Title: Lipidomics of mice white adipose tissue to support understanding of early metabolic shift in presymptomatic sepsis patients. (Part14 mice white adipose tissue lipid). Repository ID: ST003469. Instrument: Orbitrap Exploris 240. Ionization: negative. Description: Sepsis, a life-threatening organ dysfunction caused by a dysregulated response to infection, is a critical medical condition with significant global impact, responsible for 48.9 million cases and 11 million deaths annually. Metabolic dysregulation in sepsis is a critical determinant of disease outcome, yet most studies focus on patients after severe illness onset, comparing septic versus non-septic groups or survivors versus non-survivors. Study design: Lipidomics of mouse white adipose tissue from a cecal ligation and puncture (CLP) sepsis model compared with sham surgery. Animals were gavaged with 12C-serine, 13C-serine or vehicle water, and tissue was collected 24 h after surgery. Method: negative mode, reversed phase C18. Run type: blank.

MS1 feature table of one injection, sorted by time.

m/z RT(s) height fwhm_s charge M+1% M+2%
507.876 783 2.8e4 9 - - -
227.931 783 2.5e4 18 - - -
298.156 783 2.7e4 11 - - -
353.200 784 2.9e4 9 - - -
455.141 785 2.8e4 7 - - -
445.109 785 2.4e4 6 - - -
570.124 787 2.8e4 5 - - -
284.899 787 2.6e4 7 - - -
441.126 787 2.4e4 5 - - -
301.863 787 5.0e4 19 - - -
305.900 787 3.4e4 7 - - -
337.205 787 3.4e4 5 - - -
454.134 787 3.1e4 9 - - -
466.161 787 3.0e4 8 - - -
224.028 788 6.0e4 11 - - -
407.187 788 3.7e4 7 - - -
575.180 788 3.4e4 6 - - -
419.074 788 3.0e4 12 - - -
277.821 788 2.7e4 3 - - -
504.864 788 2.7e4 11 - - -
238.858 788 2.3e4 10 - - -
953.233 789 3.0e4 12 - - -
447.923 789 2.9e4 15 - - -
525.867 789 2.6e4 5 - - -
490.112 789 3.9e4 20 - - -
354.913 789 3.7e4 14 - - -
309.174 789 3.5e4 28 - - -
462.117 789 3.4e4 5 - - -
525.143 789 3.3e4 6 - - -
388.874 789 3.0e4 5 - - -
634.822 790 2.6e4 27 - - -
1214.103 791 5.9e4 3 - - -
227.492 791 4.9e4 13 - - -
342.825 791 4.4e4 5 - - -
457.878 791 4.1e4 36 - - -
267.848 791 4.0e4 8 - - -
656.160 791 3.5e4 21 - - -
293.179 791 5.1e4 20 - - -
303.913 791 3.3e4 12 - - -
507.876 791 3.3e4 4 - - -
355.158 791 3.1e4 9 - - -
535.288 791 2.8e4 11 - - -
262.892 791 2.5e4 19 - - -
241.056 792 5.7e4 35 - - -
513.169 792 5.4e4 19 - - -
458.129 792 4.8e4 22 - - -
391.887 792 4.5e4 68 - - -
298.156 792 3.3e4 6 - - -
463.896 792 2.9e4 9 - - -
233.931 792 2.9e4 20 - - -
296.882 793 4.5e4 7 - - -
515.115 793 4.5e4 12 - - -
214.783 793 2.3e4 5 - - -
309.895 793 4.7e4 43 - - -
208.936 793 3.9e4 9 - - -
447.106 793 3.8e4 38 - - -
305.899 793 3.3e4 3 - - -
554.214 793 3.2e4 14 - - -
305.215 793 3.1e4 10 - - -
506.132 794 5.1e4 27 - - -
309.174 794 3.9e4 9 - - -
631.819 794 3.6e4 9 - - -
317.892 794 3.4e4 5 - - -
614.227 794 3.2e4 9 - - -
731.176 795 5.8e4 38 - - -
620.219 795 5.0e4 35 - - -
650.867 795 3.3e4 6 - - -
329.085 795 3.1e4 7 - - -
565.281 795 5.6e4 9 - - -
517.112 795 3.8e4 13 - - -
1176.287 795 3.3e4 4 - - -
222.842 795 3.2e4 5 - - -
500.141 796 5.3e4 16 - - -
320.886 796 4.3e4 20 - - -
379.935 796 3.7e4 6 - - -
240.929 796 3.6e4 8 - - -
1106.110 797 4.8e4 11 - - -
265.887 797 4.6e4 16 - - -
370.886 797 4.1e4 34 - - -
535.288 797 3.8e4 5 - - -
445.109 797 3.7e4 7 - - -
344.885 797 5.9e4 23 - - -
564.148 797 5.4e4 22 - - -
629.201 797 3.5e4 7 - - -
1264.176 798 4.9e4 13 - - -
566.145 798 4.8e4 40 - - -
454.134 798 4.6e4 16 - - -
278.828 798 3.1e4 5 - - -
515.115 799 5.0e4 6 - - -
610.190 799 4.8e4 22 - - -
323.900 799 3.9e4 7 - - -
204.940 799 3.4e4 9 - - -
560.885 799 3.0e4 8 - - -
378.275 799 2.5e4 6 - - -
316.887 799 5.0e4 16 - - -
202.073 799 3.9e4 6 - - -
524.849 799 3.4e4 8 - - -
401.924 799 3.4e4 4 - - -
204.980 799 3.2e4 10 - - -
584.206 800 5.9e4 12 - - -
